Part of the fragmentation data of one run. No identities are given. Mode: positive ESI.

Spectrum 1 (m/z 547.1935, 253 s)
ions = [(155.103, 57), (233.077, 162), (261.103, 87), (267.068, 51), (277.092, 48), (308.149, 62), (337.000, 55), (337.025, 94), (337.102, 999), (338.103, 236)]

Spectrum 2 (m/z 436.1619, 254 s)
ions = [(111.081, 79), (175.116, 62), (180.110, 70), (235.132, 221), (317.138, 190), (377.145, 96), (377.170, 107), (433.229, 123), (434.264, 73), (436.168, 999)]

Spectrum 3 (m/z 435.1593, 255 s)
ions = [(176.119, 88), (227.128, 95), (235.134, 87), (245.137, 204), (377.113, 89), (377.153, 75), (415.229, 91), (433.200, 93), (433.255, 116), (435.161, 999)]

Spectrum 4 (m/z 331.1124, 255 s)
ions = [(111.080, 34), (145.082, 35), (149.060, 496), (150.062, 36), (163.103, 34), (177.111, 39), (267.187, 41), (315.119, 56), (329.182, 42), (331.110, 999)]

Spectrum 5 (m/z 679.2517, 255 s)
ions = [(331.117, 38), (337.032, 41), (337.105, 512), (338.110, 101), (365.075, 197), (365.135, 999), (366.096, 54), (366.137, 240), (367.139, 57), (445.233, 42)]

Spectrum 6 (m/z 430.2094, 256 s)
ions = [(97.099, 117), (125.097, 182), (171.100, 206), (189.111, 321), (227.126, 682), (245.140, 999), (295.150, 178), (375.232, 100), (413.213, 201), (415.233, 501)]

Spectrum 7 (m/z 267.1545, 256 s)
ions = [(165.092, 187), (181.106, 87), (191.138, 105), (196.119, 105), (209.120, 130), (222.087, 117), (225.056, 157), (249.129, 87), (249.180, 113), (267.152, 999)]

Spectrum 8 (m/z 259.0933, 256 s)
ions = [(258.107, 7), (259.093, 999)]

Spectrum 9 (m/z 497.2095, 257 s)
ions = [(175.114, 114), (259.092, 721), (260.094, 165), (261.046, 110), (261.107, 999), (262.111, 200), (275.140, 108), (437.195, 151), (457.194, 113), (495.228, 92)]

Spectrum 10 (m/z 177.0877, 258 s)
ions = [(133.040, 51), (145.030, 62), (150.012, 123), (177.086, 999)]

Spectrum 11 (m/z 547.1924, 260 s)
ions = [(233.075, 126), (247.112, 57), (261.120, 70), (294.152, 57), (337.033, 114), (337.103, 999), (338.062, 51), (338.103, 223), (339.102, 91), (527.272, 59)]

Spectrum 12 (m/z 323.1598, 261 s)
ions = [(107.052, 32), (133.058, 33), (177.095, 30), (189.110, 31), (225.088, 38), (283.054, 34), (305.148, 29), (307.188, 31), (321.169, 30), (323.162, 999)]

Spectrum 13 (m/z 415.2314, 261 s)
ions = [(97.105, 404), (129.059, 370), (149.062, 376), (171.095, 707), (191.075, 730), (233.076, 466), (249.180, 365), (261.110, 999), (295.221, 410), (375.032, 376)]

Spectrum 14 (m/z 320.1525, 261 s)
ions = [(107.043, 999), (170.063, 433), (231.065, 682), (233.087, 462), (249.076, 270), (251.117, 308), (267.096, 599), (283.166, 958), (284.177, 679), (318.176, 379)]

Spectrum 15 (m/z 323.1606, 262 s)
ions = [(93.075, 284), (185.067, 240), (195.109, 266), (229.076, 271), (229.996, 320), (247.238, 249), (305.194, 302), (321.122, 435), (321.169, 426), (323.165, 999)]

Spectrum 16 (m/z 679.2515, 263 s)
ions = [(337.105, 437), (338.090, 52), (338.119, 93), (351.210, 145), (365.059, 42), (365.134, 999), (366.087, 48), (366.132, 173), (367.146, 67)]

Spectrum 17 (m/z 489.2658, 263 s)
ions = [(227.126, 999), (229.161, 415), (245.148, 720), (251.130, 715), (261.113, 589), (277.091, 410), (335.188, 421), (337.108, 889), (471.247, 747), (487.260, 431)]

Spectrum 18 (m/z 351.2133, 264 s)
ions = [(95.053, 28), (171.119, 29), (189.124, 35), (229.078, 25), (253.143, 26), (271.178, 26), (332.168, 35), (349.163, 38), (349.197, 111), (351.212, 999)]

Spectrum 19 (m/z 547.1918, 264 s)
ions = [(164.079, 34), (233.081, 130), (261.096, 46), (335.158, 65), (335.187, 48), (336.954, 40), (337.103, 999), (338.111, 124), (418.310, 35), (517.183, 38)]

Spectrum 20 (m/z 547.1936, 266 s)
ions = [(143.101, 43), (233.076, 188), (261.064, 57), (337.057, 92), (337.102, 999), (338.107, 310), (339.079, 64), (339.098, 65), (379.136, 42), (545.317, 69)]

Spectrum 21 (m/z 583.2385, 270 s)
ions = [(259.033, 75), (267.143, 95), (279.155, 85), (371.126, 74), (463.188, 92), (523.219, 126), (580.350, 89), (581.295, 75), (581.350, 80), (583.237, 999)]

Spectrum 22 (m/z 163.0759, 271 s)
ions = [(105.004, 74), (105.037, 354), (163.073, 999)]

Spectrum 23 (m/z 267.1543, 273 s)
ions = [(97.033, 143), (99.041, 182), (99.080, 113), (137.114, 118), (163.114, 165), (233.169, 220), (249.135, 231), (249.151, 297), (251.203, 226), (267.156, 999)]

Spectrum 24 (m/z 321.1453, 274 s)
ions = [(137.000, 144), (178.984, 134), (213.047, 220), (217.098, 207), (249.221, 163), (277.218, 186), (303.158, 136), (303.220, 176), (319.151, 587), (321.143, 999)]

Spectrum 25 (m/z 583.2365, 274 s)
ions = [(163.074, 702), (267.151, 785), (337.072, 778), (337.103, 930), (463.186, 999), (464.189, 785), (523.220, 747), (580.335, 686), (581.248, 656), (581.311, 747)]

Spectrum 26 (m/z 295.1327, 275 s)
ions = [(165.060, 33), (168.055, 50), (181.060, 68), (183.042, 35), (183.081, 124), (211.014, 55), (211.073, 999), (212.077, 124), (237.097, 59), (295.130, 552)]

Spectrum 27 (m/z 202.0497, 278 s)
ions = [(183.075, 999)]

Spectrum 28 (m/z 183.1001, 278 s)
ions = [(122.105, 190), (156.114, 121), (165.090, 302), (166.100, 125), (176.976, 94), (183.098, 999)]

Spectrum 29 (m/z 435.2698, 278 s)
ions = [(135.117, 169), (137.056, 157), (217.137, 242), (249.160, 162), (267.109, 157), (323.207, 160), (399.247, 176), (417.264, 239), (433.231, 369), (435.272, 999)]

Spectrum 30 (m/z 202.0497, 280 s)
ions = [(101.025, 141), (109.023, 173), (138.136, 92), (141.091, 109), (183.130, 60), (202.046, 999)]

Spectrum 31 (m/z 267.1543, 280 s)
ions = [(109.063, 176), (141.087, 218), (167.093, 168), (173.137, 160), (195.136, 151), (249.146, 140), (250.152, 162), (250.176, 148), (251.165, 196), (267.152, 999)]

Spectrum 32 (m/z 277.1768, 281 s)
ions = [(91.054, 588), (217.012, 588), (221.161, 388), (233.063, 470), (235.072, 823), (241.191, 999), (242.000, 576), (258.211, 658), (267.150, 882), (275.281, 858)]

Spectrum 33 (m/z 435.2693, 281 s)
ions = [(169.103, 224), (185.133, 254), (227.126, 200), (245.087, 191), (399.230, 273), (415.233, 238), (433.174, 328), (433.219, 530), (433.265, 537), (435.273, 999)]

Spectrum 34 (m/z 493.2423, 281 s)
ions = [(138.079, 639), (167.075, 663), (191.092, 767), (239.165, 583), (249.098, 695), (395.185, 599), (427.190, 583), (460.278, 695), (491.197, 999), (491.249, 871)]

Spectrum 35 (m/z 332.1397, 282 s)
ions = [(105.038, 73), (125.098, 68), (143.111, 63), (149.058, 993), (150.040, 84), (150.064, 89), (165.053, 999), (166.059, 77), (189.110, 224), (313.208, 82)]

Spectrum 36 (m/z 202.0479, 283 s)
ions = [(97.020, 108), (131.938, 21), (159.098, 129), (165.124, 97), (178.952, 41), (183.062, 125), (183.185, 106), (192.029, 56), (202.051, 999)]

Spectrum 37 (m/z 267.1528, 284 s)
ions = [(97.070, 535), (151.147, 274), (163.102, 373), (171.109, 366), (209.103, 352), (227.104, 345), (249.007, 246), (249.152, 999), (265.145, 281), (265.251, 253)]

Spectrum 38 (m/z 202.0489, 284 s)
ions = [(147.116, 38), (162.038, 145), (165.123, 194), (183.138, 177), (185.156, 84), (202.049, 999)]

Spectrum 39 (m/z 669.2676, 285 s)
ions = [(227.128, 89), (351.215, 75), (353.196, 94), (365.106, 64), (401.240, 69), (489.191, 69), (549.201, 98), (609.241, 148), (610.209, 69), (669.267, 999)]

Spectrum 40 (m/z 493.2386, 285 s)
ions = [(99.045, 83), (185.047, 79), (261.108, 164), (280.152, 79), (337.109, 124), (456.360, 92), (491.183, 88), (491.231, 99), (491.273, 225), (493.239, 999)]

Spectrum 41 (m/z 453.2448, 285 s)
ions = [(187.112, 114), (223.133, 89), (227.097, 93), (249.099, 89), (415.316, 93), (418.180, 89), (451.223, 197), (451.252, 154), (451.282, 161), (453.242, 999)]

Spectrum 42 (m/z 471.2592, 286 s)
ions = [(227.109, 119), (227.131, 351), (233.081, 424), (245.135, 283), (261.107, 999), (262.113, 128), (283.162, 116), (453.238, 195), (455.306, 104), (469.235, 133)]

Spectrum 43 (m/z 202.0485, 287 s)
ions = [(127.099, 249), (161.097, 238), (167.145, 160), (202.046, 999)]

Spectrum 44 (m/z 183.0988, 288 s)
ions = [(107.091, 732), (163.080, 430), (164.070, 767), (165.085, 999), (167.085, 720)]

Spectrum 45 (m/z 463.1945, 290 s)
ions = [(139.113, 80), (233.088, 104), (243.088, 112), (256.047, 97), (339.199, 92), (375.135, 100), (460.270, 103), (461.255, 109), (461.286, 125), (463.189, 999)]

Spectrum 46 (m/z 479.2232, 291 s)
ions = [(123.089, 148), (137.097, 102), (167.108, 108), (187.145, 120), (233.077, 999), (267.144, 110), (269.136, 227), (415.306, 113), (477.252, 119), (477.284, 166)]

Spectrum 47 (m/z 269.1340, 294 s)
ions = [(86.072, 145), (109.065, 105), (109.095, 134), (133.107, 201), (209.119, 111), (249.185, 101), (251.198, 101), (253.170, 101), (267.136, 107), (269.134, 999)]

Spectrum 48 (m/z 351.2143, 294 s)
ions = [(98.068, 95), (117.097, 84), (139.083, 128), (149.060, 81), (163.055, 88), (222.064, 85), (227.058, 91), (233.066, 94), (349.207, 254), (351.210, 999)]

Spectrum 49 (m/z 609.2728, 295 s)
ions = [(166.979, 561), (249.106, 518), (293.162, 812), (337.077, 726), (337.121, 726), (365.133, 999), (366.133, 525), (384.175, 525), (607.281, 934), (607.321, 820)]

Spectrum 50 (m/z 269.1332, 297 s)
ions = [(109.055, 874), (123.107, 936), (149.011, 936), (165.093, 796), (205.198, 936), (224.167, 999), (249.124, 780), (250.200, 842), (251.166, 874), (252.179, 671)]

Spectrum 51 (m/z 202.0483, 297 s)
ions = [(87.028, 46), (107.090, 127), (202.045, 999)]

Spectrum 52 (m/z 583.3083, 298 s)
ions = [(123.043, 253), (202.116, 305), (261.107, 253), (267.122, 246), (267.161, 437), (331.194, 243), (337.107, 999), (338.113, 243), (479.255, 246), (581.248, 330)]

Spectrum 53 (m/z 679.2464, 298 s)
ions = [(337.102, 465), (338.105, 133), (365.134, 999), (366.108, 52), (366.143, 233)]

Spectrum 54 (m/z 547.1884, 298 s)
ions = [(160.059, 32), (233.077, 221), (234.088, 41), (254.125, 30), (265.131, 43), (287.192, 36), (337.102, 999), (338.107, 176), (339.100, 45), (545.289, 31)]

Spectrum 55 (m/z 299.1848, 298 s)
ions = [(81.065, 84), (107.049, 999), (108.053, 112), (133.072, 94), (163.070, 135), (165.156, 88), (189.112, 219), (239.239, 126), (263.218, 87), (279.226, 89)]

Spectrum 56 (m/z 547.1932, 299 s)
ions = [(209.158, 44), (213.121, 43), (233.082, 137), (234.076, 74), (307.082, 104), (337.004, 48), (337.060, 123), (337.102, 999), (338.107, 223), (545.273, 84)]

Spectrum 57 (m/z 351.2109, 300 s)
ions = [(118.074, 156), (143.080, 240), (179.086, 141), (188.080, 179), (189.104, 184), (249.076, 174), (291.200, 202), (331.131, 169), (349.203, 343), (351.206, 999)]

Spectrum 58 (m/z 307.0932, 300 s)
ions = [(106.027, 31), (121.068, 34), (123.083, 32), (165.080, 31), (245.065, 37), (245.187, 31), (289.127, 36), (289.177, 64), (305.158, 47), (307.090, 999)]

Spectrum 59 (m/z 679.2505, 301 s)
ions = [(335.215, 44), (337.099, 567), (338.110, 159), (365.010, 58), (365.133, 999), (366.129, 217), (367.145, 60)]

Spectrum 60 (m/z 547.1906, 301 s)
ions = [(233.079, 187), (261.106, 77), (307.067, 96), (307.099, 137), (337.101, 999), (338.107, 332), (371.189, 72), (392.130, 62), (545.222, 77), (545.334, 89)]

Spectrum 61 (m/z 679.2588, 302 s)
ions = [(337.103, 584), (338.109, 128), (363.193, 30), (365.133, 999), (366.137, 268), (367.141, 54), (677.328, 36)]

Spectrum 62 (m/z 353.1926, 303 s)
ions = [(124.078, 230), (181.116, 230), (252.126, 202), (285.063, 152), (293.160, 149), (301.094, 159), (311.155, 177), (322.093, 188), (351.186, 163), (351.221, 999)]

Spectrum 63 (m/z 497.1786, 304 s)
ions = [(197.082, 181), (233.080, 252), (251.167, 172), (261.117, 592), (297.172, 181), (337.097, 210), (341.126, 165), (495.197, 179), (495.262, 232), (497.185, 999)]

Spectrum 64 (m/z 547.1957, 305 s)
ions = [(173.132, 41), (233.080, 267), (314.113, 45), (337.021, 72), (337.048, 81), (337.104, 999), (337.235, 54), (338.106, 162), (545.272, 75), (545.354, 96)]

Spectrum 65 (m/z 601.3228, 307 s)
ions = [(189.115, 134), (227.124, 182), (228.129, 184), (261.113, 317), (335.177, 131), (337.102, 240), (365.085, 262), (365.132, 999), (413.223, 187), (583.312, 204)]

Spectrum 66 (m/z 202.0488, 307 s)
ions = [(87.029, 380), (94.067, 999), (99.045, 739), (161.071, 759), (183.120, 380), (185.034, 819), (197.082, 959)]

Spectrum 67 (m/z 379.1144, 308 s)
ions = [(109.028, 160), (165.027, 191), (175.029, 166), (229.030, 213), (305.163, 219), (355.125, 225), (361.229, 169), (363.322, 169), (377.245, 404), (379.110, 999)]

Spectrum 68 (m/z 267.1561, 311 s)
ions = [(109.090, 72), (127.075, 90), (155.115, 98), (205.194, 104), (249.009, 130), (249.105, 79), (249.165, 119), (250.190, 87), (265.141, 77), (267.153, 999)]

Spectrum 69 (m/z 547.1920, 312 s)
ions = [(217.152, 41), (225.133, 41), (233.078, 164), (261.116, 46), (261.217, 39), (337.104, 999), (338.106, 192), (445.201, 41), (513.327, 49), (527.321, 41)]

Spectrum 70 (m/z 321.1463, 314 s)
ions = [(91.041, 637), (91.056, 559), (99.070, 488), (125.093, 511), (177.127, 519), (263.069, 590), (285.203, 551), (287.166, 519), (303.226, 999), (319.195, 511)]

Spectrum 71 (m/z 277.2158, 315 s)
ions = [(97.095, 509), (125.102, 688), (135.111, 443), (151.123, 726), (165.127, 999), (179.098, 500), (181.111, 528), (196.129, 490), (217.078, 405), (223.127, 452)]

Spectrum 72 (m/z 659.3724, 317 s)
ions = [(125.137, 334), (227.125, 375), (291.214, 564), (337.091, 423), (337.112, 383), (345.167, 999), (363.171, 359), (365.142, 383), (415.164, 342), (472.277, 395)]

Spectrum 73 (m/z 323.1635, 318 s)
ions = [(166.103, 210), (176.083, 223), (177.091, 200), (193.162, 207), (209.132, 220), (261.101, 226), (305.228, 270), (321.106, 999), (321.205, 423), (323.159, 827)]

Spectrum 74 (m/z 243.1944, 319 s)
ions = [(97.099, 380), (103.075, 530), (109.097, 460), (165.138, 752), (183.136, 575), (190.118, 433), (197.193, 557), (207.171, 513), (225.116, 681), (225.186, 999)]

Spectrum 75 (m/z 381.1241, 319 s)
ions = [(147.108, 155), (171.098, 252), (205.126, 171), (207.105, 163), (207.148, 179), (290.208, 198), (347.222, 198), (379.211, 321), (379.252, 187), (381.125, 999)]

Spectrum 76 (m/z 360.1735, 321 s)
ions = [(105.034, 316), (113.132, 65), (121.026, 104), (134.061, 63), (163.033, 168), (163.076, 999), (164.078, 119), (179.074, 317), (218.139, 71), (305.256, 64)]

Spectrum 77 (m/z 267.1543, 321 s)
ions = [(111.031, 119), (169.080, 111), (185.111, 107), (195.058, 121), (213.042, 107), (225.128, 84), (249.058, 70), (249.134, 92), (249.182, 78), (267.156, 999)]

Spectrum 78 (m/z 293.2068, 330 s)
ions = [(105.035, 86), (107.050, 80), (119.083, 101), (195.130, 67), (245.130, 61), (247.114, 73), (259.202, 67), (277.192, 64), (277.219, 160), (293.207, 999)]

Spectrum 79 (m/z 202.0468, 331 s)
ions = [(127.108, 173), (141.091, 176), (202.044, 999)]

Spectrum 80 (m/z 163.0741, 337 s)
ions = [(105.032, 505), (163.075, 999)]

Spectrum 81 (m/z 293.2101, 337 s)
ions = [(97.103, 38), (139.110, 35), (151.111, 177), (165.125, 30), (177.125, 37), (251.131, 35), (275.193, 91), (277.223, 60), (291.202, 76), (293.207, 999)]

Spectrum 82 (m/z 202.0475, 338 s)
ions = [(161.093, 195), (202.050, 999)]

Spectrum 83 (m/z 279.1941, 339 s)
ions = [(91.050, 590), (93.066, 527), (121.068, 527), (129.089, 536), (144.072, 781), (168.147, 690), (179.141, 999), (191.073, 554), (205.116, 736), (233.226, 763)]

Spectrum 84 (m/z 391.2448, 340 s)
ions = [(222.133, 48), (245.043, 50), (259.129, 61), (263.069, 52), (286.107, 61), (315.101, 57), (369.264, 47), (373.247, 63), (389.233, 60), (391.240, 999)]

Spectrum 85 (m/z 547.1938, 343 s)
ions = [(163.078, 51), (233.082, 197), (321.937, 37), (337.105, 999), (338.110, 169), (491.311, 44), (545.160, 47), (545.195, 65), (545.297, 39), (545.357, 66)]

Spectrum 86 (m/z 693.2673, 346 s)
ions = [(97.063, 98), (337.101, 135), (351.122, 460), (365.132, 999), (369.267, 87), (377.232, 128), (379.206, 107), (379.252, 135), (675.413, 92), (691.369, 132)]

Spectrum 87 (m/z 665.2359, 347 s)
ions = [(337.047, 109), (337.107, 999), (351.041, 128), (351.121, 534), (352.124, 185), (353.278, 119), (365.108, 134), (663.294, 121), (663.397, 257), (663.449, 192)]

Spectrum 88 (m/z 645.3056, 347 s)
ions = [(149.054, 191), (315.126, 213), (331.137, 141), (331.186, 641), (332.185, 181), (333.160, 352), (333.200, 917), (337.103, 999), (338.106, 265), (407.125, 127)]

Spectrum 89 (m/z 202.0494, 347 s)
ions = [(105.072, 164), (179.006, 211), (202.049, 999)]

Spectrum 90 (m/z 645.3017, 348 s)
ions = [(149.054, 79), (315.098, 74), (331.188, 311), (332.211, 93), (333.160, 80), (333.206, 140), (335.205, 69), (337.013, 67), (337.103, 999), (338.108, 164)]

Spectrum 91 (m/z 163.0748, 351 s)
ions = [(95.040, 47), (105.032, 214), (163.078, 999)]

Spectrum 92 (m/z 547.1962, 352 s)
ions = [(95.082, 53), (233.075, 194), (267.234, 48), (319.222, 50), (337.055, 136), (337.104, 999), (338.108, 251), (339.110, 61), (545.315, 74), (545.348, 88)]

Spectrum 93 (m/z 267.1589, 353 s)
ions = [(97.100, 746), (107.090, 626), (111.118, 999), (123.034, 650), (181.140, 698), (198.122, 854), (233.187, 554), (249.143, 927), (249.218, 698), (265.218, 626)]

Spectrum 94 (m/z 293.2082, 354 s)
ions = [(133.097, 529), (173.127, 509), (175.108, 598), (182.050, 617), (197.122, 549), (226.036, 666), (233.014, 813), (247.182, 490), (259.164, 999), (277.216, 960)]

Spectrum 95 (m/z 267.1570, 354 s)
ions = [(91.058, 94), (93.072, 68), (123.095, 149), (135.099, 116), (180.099, 79), (187.046, 106), (203.110, 91), (241.029, 89), (249.225, 152), (267.157, 999)]

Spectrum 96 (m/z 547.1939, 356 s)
ions = [(233.076, 109), (337.040, 105), (337.102, 999), (338.052, 75), (338.111, 142), (527.329, 81), (544.304, 98), (545.233, 78), (545.292, 108), (545.335, 127)]

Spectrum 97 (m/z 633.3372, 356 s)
ions = [(142.084, 98), (293.180, 98), (337.105, 471), (365.103, 269), (365.139, 999), (366.144, 158), (424.346, 104), (454.358, 382), (455.357, 131), (472.356, 241)]

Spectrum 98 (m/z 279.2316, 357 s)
ions = [(81.060, 556), (83.082, 450), (95.085, 324), (109.099, 999), (124.129, 318), (163.151, 463), (196.118, 364), (209.082, 344), (263.210, 371), (263.241, 324)]

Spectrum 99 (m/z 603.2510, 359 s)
ions = [(260.899, 51), (261.038, 57), (261.109, 929), (262.116, 206), (265.135, 75), (337.105, 167), (365.069, 59), (365.134, 999), (366.127, 149), (601.387, 53)]

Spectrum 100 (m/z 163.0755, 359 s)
ions = [(105.009, 63), (105.035, 656), (106.036, 145), (123.047, 98), (163.073, 999)]

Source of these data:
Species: Homo sapiens
MS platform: maXis
Study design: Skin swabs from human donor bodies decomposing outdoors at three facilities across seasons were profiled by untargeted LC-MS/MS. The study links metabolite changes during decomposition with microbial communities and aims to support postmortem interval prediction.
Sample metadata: material: skin swab; clinical group: deceased; extract: 80% methanol; treatment: decomposition of donor body outdoors; method: reverse phase C18, positive ESI, maXis II
Title: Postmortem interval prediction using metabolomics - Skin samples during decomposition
